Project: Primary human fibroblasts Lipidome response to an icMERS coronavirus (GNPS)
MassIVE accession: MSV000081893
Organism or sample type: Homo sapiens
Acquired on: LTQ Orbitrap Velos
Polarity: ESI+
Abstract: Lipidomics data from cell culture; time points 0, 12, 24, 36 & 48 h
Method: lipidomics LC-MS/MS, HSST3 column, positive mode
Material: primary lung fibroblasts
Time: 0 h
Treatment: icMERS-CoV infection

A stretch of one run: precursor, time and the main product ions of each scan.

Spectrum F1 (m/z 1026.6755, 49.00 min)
227.2667[55]
255.2907[36]
284.3491[8]
309.3784[9]
361.3361[11]
520.6628[18]
522.7123[12]
627.7445[8]
684.8265[11]
840.0129[9]
846.6886[12]
864.8632[8]
876.7902[42]
884.7963[9]
899.8242[8]
945.9034[10]
968.9857[15]
991.9164[30]
994.8995[41]
1008.8994[100]
1009.7841[86]
1010.4414[11]

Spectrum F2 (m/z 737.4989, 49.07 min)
95.0851[4]
146.9810[41]
184.0725[55]
185.0764[8]
262.2536[4]
514.4941[7]
554.4886[100]

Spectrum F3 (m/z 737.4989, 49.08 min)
552.5950[13]
554.5662[6]
596.6505[9]
677.7484[5]
678.5717[100]
679.5206[7]
719.6705[10]

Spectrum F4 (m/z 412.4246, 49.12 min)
300.3484[20]
301.1468[25]
338.3379[12]
377.4392[6]
394.4350[100]
395.3734[31]

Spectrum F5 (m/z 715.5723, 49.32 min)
184.0168[100]
655.4767[12]
656.5247[10]
669.4784[5]
697.6342[18]

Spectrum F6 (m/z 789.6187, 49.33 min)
184.0188[75]
184.9501[13]
281.2560[6]
573.5236[5]
577.6150[6]
603.5550[14]
604.5939[100]
605.5641[8]
628.5524[6]
647.7061[10]
648.6009[80]
677.5143[6]
729.6086[16]
730.6686[14]
731.7224[24]
743.8572[4]
757.6903[11]
771.0593[14]
771.7233[50]
772.6395[24]

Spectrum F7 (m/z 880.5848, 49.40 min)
184.0156[100]
283.2224[10]
286.9803[23]
309.3279[4]
597.3901[4]
625.6603[11]
779.9448[9]
793.6528[15]
795.4802[4]
820.6663[4]
821.9026[5]
822.8115[10]
844.8066[4]
845.7588[4]
862.7482[19]
863.6936[12]

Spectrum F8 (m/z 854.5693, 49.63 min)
183.9960[100]
671.6306[6]
753.7231[5]
767.5913[11]
769.6241[7]
794.7083[12]
795.5741[32]
822.6956[5]
836.0454[4]
836.7635[20]
837.6740[20]

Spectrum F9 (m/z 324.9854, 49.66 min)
123.1527[10]
152.0405[5]
193.1889[10]
209.1420[12]
213.1654[9]
224.2704[5]
226.2874[10]
255.2899[6]
263.2882[5]
265.2363[22]
266.2908[7]
267.2866[6]
269.2877[22]
279.2832[11]
282.3526[19]
283.3241[8]
289.2649[21]
293.2450[7]
297.2354[4]
306.3697[13]
307.3472[100]
308.3724[9]

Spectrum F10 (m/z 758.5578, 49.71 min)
184.0528[100]
185.0120[31]
186.0486[9]
281.0821[11]
429.1234[6]
503.1273[13]
699.6151[5]
740.7974[5]

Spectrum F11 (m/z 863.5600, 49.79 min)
581.5320[6]
603.5565[13]
651.7613[7]
677.7634[6]
678.7136[29]
733.8187[4]
775.8701[4]
778.6028[100]
787.7703[5]
803.8431[13]
804.7533[9]
805.7250[5]
810.4961[5]
831.8159[11]
845.1660[11]
845.8196[26]
846.7100[9]

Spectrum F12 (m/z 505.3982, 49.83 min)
277.2551[5]
283.0662[5]
334.2867[7]
417.2208[7]
445.4929[13]
446.4924[5]
449.4846[11]
461.4398[5]
469.4752[15]
473.3956[12]
477.5544[5]
487.4828[100]
488.5189[27]
497.1455[12]

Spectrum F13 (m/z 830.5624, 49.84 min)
184.0035[100]
241.1805[32]
427.3169[32]
613.4479[54]
771.5566[8]

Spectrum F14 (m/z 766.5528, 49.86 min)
184.0442[17]
579.6581[7]
580.6152[6]
581.6807[11]
624.8694[6]
625.6154[70]
647.5532[7]
662.5577[7]
679.5459[100]
707.5631[18]
708.5927[7]
747.6335[4]
748.6656[23]
749.5610[45]

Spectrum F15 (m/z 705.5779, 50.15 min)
184.0173[100]
184.9936[24]
185.9875[9]
686.7020[6]
687.6927[16]

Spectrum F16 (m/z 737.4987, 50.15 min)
107.1169[4]
184.0728[100]
185.0765[16]
186.0775[6]
227.2012[6]
262.9780[5]
347.3846[4]
368.8528[5]
450.3215[5]
578.9319[4]
605.3611[7]
639.4388[27]
661.4421[6]

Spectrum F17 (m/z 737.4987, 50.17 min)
184.1041[28]
255.2555[11]
502.5194[7]
551.5654[7]
552.6052[50]
554.9883[9]
596.6927[12]
639.5038[58]
643.5224[8]
650.6835[11]
655.4652[7]
661.6377[11]
677.5676[25]
678.7410[24]
679.5844[97]
681.6643[10]
701.7814[18]
702.5800[21]
705.7323[10]
718.7739[27]
719.6586[100]
720.6862[45]

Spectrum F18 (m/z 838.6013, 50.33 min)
651.5878[8]
652.6536[12]
653.6349[100]
697.6029[19]
820.6555[5]

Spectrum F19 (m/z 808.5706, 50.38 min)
184.0297[100]
185.0018[19]
186.0044[9]
537.4055[10]
606.4790[4]
621.5046[15]
623.6226[10]
649.5468[7]
650.5240[19]
666.6039[10]
762.6089[5]
790.7076[5]

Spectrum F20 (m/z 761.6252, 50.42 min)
184.0503[100]
185.0548[23]
281.0991[7]
282.1551[5]
283.0728[9]
309.3682[7]
504.2139[4]
505.2290[10]
506.1911[7]
534.6010[8]
576.6265[23]
620.6776[10]
702.7019[8]
703.7616[13]
718.7517[6]
729.8591[6]
743.7590[26]
744.7936[12]

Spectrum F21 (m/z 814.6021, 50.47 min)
184.0712[26]
253.1742[7]
269.3080[4]
283.1940[52]
307.3335[4]
627.6055[33]
628.7369[23]
629.6142[100]
631.5515[6]
672.6514[4]
673.6689[27]
693.5596[4]
716.6671[5]
754.8162[7]
755.6968[10]
756.6013[13]
782.3971[4]
782.9979[4]
796.7061[36]
797.7710[8]

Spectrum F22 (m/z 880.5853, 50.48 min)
184.0128[100]
326.3947[10]
556.5144[6]
589.6362[5]
601.7241[6]
625.6569[25]
697.6851[9]
718.5085[6]
766.3711[6]
767.8696[6]
793.1505[15]
804.7410[7]
806.7998[6]
820.7627[16]
821.6903[42]
822.6755[24]
833.5276[6]
844.7948[9]
845.7537[15]
861.7410[5]
862.8069[53]
863.8921[16]

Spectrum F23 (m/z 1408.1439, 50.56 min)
124.9995[10]
184.0729[100]
185.0766[12]

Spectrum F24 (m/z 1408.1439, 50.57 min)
703.6742[63]
704.6583[100]
705.6482[50]
718.6538[5]
886.7333[31]
887.7391[72]
888.7229[42]

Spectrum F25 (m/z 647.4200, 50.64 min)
479.2334[7]
535.2955[55]
591.3580[100]
647.4207[86]

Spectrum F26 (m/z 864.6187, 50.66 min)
95.0856[8]
106.8821[7]
184.0728[100]
200.8165[5]
233.0676[12]
241.2154[10]
242.2189[7]
296.2894[6]
303.2307[65]
304.2342[46]
307.2618[60]
308.2650[40]
322.8386[6]
373.3427[7]
425.1582[6]
535.2906[8]
662.8333[6]
726.4134[6]
736.8245[6]
790.7860[6]
831.5555[6]
856.4906[7]

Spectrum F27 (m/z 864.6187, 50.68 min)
303.2118[30]
304.2805[22]
307.3249[31]
308.2733[17]
309.2260[13]
523.5681[10]
541.7313[11]
625.4191[46]
626.4639[11]
628.7781[9]
653.9634[11]
665.5507[25]
680.6366[74]
734.6924[15]
753.8473[15]
771.7656[14]
806.7072[12]
807.7102[19]
833.7805[30]
834.5369[12]
847.7311[100]
848.7231[43]

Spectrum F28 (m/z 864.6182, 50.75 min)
184.1187[8]
241.2179[16]
303.1863[36]
307.2409[22]
441.4101[24]
520.6299[8]
522.5480[12]
540.6327[15]
604.6473[9]
625.4085[44]
647.4905[8]
679.6670[98]
680.5208[8]
733.8022[8]
741.6405[10]
800.8590[9]
804.9824[11]
806.7018[45]
820.6854[8]
832.8635[8]
846.7299[100]
847.7455[34]

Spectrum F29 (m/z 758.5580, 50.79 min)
184.0753[100]
185.0459[24]
186.0708[8]
281.0521[10]
429.0960[6]
503.1450[13]
740.7576[5]

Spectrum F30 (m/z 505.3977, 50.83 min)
262.2562[7]
283.0926[9]
417.1421[8]
429.3419[4]
449.3969[7]
459.4846[11]
469.4480[11]
475.4460[34]
477.5713[7]
487.4677[100]
496.9028[13]

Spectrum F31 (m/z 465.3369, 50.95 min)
239.0809[6]
240.0845[6]
251.0811[10]
252.0845[11]
350.1987[25]
351.2028[97]
352.2087[97]
353.2122[17]
446.3244[6]
465.3379[100]

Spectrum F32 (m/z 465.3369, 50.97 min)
350.3849[20]
351.3681[85]
352.2982[100]
353.2658[8]
446.4550[11]

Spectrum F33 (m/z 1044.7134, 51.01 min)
241.1599[17]
255.1761[16]
427.3325[14]
441.3070[30]
455.3310[15]
627.4418[45]
641.4893[33]
769.5143[7]
799.5288[6]
827.5842[100]
855.6024[6]

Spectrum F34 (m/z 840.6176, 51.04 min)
184.1146[7]
309.2594[15]
653.5824[11]
654.6652[17]
655.6732[100]
657.5936[5]
781.6101[29]
782.7849[8]
822.7554[14]
823.7633[6]

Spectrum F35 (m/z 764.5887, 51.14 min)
184.0728[100]
185.0765[12]
624.5053[15]

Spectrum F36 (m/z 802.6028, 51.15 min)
95.0854[4]
124.9996[6]
146.9814[38]
184.0728[100]
619.4671[14]

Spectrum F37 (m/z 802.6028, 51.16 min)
184.1110[7]
619.5948[17]
743.5720[100]
784.7087[11]

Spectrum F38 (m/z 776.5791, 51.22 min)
184.0810[100]
591.5836[28]
635.5905[48]
758.7148[7]

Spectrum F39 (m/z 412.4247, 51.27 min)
282.3372[3]
296.3705[4]
301.1343[18]
313.2967[3]
325.3530[3]
328.4026[4]
340.4058[15]
351.4043[3]
352.4102[5]
353.2183[3]
354.4133[4]
356.3678[3]
368.3598[4]
370.3930[3]
376.4183[5]
377.4238[6]
384.4679[7]
393.4062[10]
394.4108[61]
395.3723[38]
403.9132[4]
412.4308[100]

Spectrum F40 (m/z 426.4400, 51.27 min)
366.3712[5]
396.4183[10]
408.4184[100]

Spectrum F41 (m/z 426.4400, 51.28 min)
241.2223[10]
366.3855[6]
370.3933[6]
396.4791[6]
408.4584[100]
409.3717[30]

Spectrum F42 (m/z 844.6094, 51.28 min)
111.0438[8]
169.0854[11]
183.1738[5]
184.0727[39]
187.0958[15]
201.1842[10]
213.1841[4]
227.1997[4]
241.1428[14]
241.2155[100]
255.2309[72]
269.2465[5]
283.2624[4]
297.2779[4]
427.3043[32]
441.3197[18]

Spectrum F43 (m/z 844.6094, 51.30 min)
241.1727[22]
255.1931[25]
427.3259[28]
441.3369[19]
599.4609[4]
627.4586[100]
628.1870[4]
655.4714[5]
785.5198[18]

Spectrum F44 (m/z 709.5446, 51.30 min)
184.0727[100]
185.0764[36]
186.0771[28]

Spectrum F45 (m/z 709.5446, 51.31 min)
184.0269[100]
185.0195[39]
186.0249[22]

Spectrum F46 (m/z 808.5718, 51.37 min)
184.0574[100]
185.0432[26]
186.0283[9]
227.1979[11]
283.2943[20]

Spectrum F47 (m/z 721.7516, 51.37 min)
184.0728[100]
185.0764[20]
186.0771[13]
368.3878[8]

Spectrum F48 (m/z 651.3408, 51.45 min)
277.2961[9]
295.3314[71]
322.0546[33]
591.6701[5]
594.4673[6]
595.4637[6]
632.8330[13]
634.2462[100]

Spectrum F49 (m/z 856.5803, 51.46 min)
184.0146[100]
601.6809[5]
769.5396[30]
797.6340[11]
838.8052[6]

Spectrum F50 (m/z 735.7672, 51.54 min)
184.0728[100]
185.0764[22]
186.0772[11]
368.3875[48]

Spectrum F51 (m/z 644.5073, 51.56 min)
213.1555[5]
241.2429[100]
269.2712[8]
427.3429[44]
626.6938[8]
627.5381[15]

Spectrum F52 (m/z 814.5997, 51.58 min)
184.0394[5]
627.5836[11]
628.6838[16]
629.6519[86]
673.6206[100]
729.6168[11]
755.6523[5]
796.7972[6]

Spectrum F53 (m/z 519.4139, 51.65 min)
235.2558[4]
419.4652[4]
443.4601[5]
459.4984[8]
461.4563[14]
463.3874[6]
483.5535[11]
487.5729[9]
501.4756[100]
502.4893[14]
503.2507[6]

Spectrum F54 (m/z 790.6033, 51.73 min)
95.0853[4]
184.0727[100]
185.0764[5]
605.5424[12]
649.5170[26]

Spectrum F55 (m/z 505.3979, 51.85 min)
283.1500[5]
421.4077[6]
429.4289[6]
431.4091[6]
445.4911[8]
447.4434[6]
449.4123[9]
461.4889[5]
463.2978[5]
469.3828[9]
473.5710[45]
475.5120[12]
487.4819[100]
488.4273[10]
497.2585[8]

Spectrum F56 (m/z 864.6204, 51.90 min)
184.0726[100]
185.0761[11]
241.2152[37]
255.2303[14]
303.2310[6]
307.2640[4]
441.3174[13]
522.5217[7]
623.3737[6]
624.3760[13]

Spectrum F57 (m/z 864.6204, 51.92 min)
241.2361[5]
441.4030[9]
540.6680[37]
624.4854[5]
647.5358[9]
679.6498[17]
702.7942[4]
723.5975[7]
732.6808[21]
733.6302[100]
806.8082[4]
846.8002[12]
847.7327[5]

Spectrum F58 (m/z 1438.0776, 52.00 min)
705.7242[20]
706.6260[68]
720.6434[8]
732.6255[100]
733.6393[14]
746.6542[12]
889.7164[4]
915.7175[26]
916.7312[18]
1379.1039[5]

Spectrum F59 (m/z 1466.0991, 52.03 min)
732.6461[80]
733.6224[100]
734.6050[31]
746.6382[10]
747.6332[14]
748.6929[5]
915.7316[4]
916.7605[7]

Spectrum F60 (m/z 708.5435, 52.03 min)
184.0728[100]
185.0765[26]
186.0772[11]

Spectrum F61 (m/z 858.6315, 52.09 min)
184.0169[16]
241.2059[27]
255.2093[28]
441.3660[36]
455.3726[30]
613.4856[5]
641.5004[100]
669.5216[6]

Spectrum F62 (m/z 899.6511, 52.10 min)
91.0734[4]
133.0853[4]
184.0727[100]
188.2098[4]
196.8511[4]
219.1743[19]
283.0177[19]
309.2778[32]
310.2802[15]
456.1949[5]
579.5793[4]
659.9139[4]

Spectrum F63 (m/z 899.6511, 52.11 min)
309.2702[18]
310.2859[9]
626.6974[5]
629.5081[5]
639.6068[8]
659.5493[6]
714.7650[10]
774.8085[5]
782.6479[100]
812.6737[7]
823.6361[5]
839.7148[10]
840.7805[5]
841.7726[12]
845.3684[8]
853.7534[5]
867.7423[18]
877.5304[5]
881.1951[15]
881.9495[25]
882.7245[23]
883.8286[5]
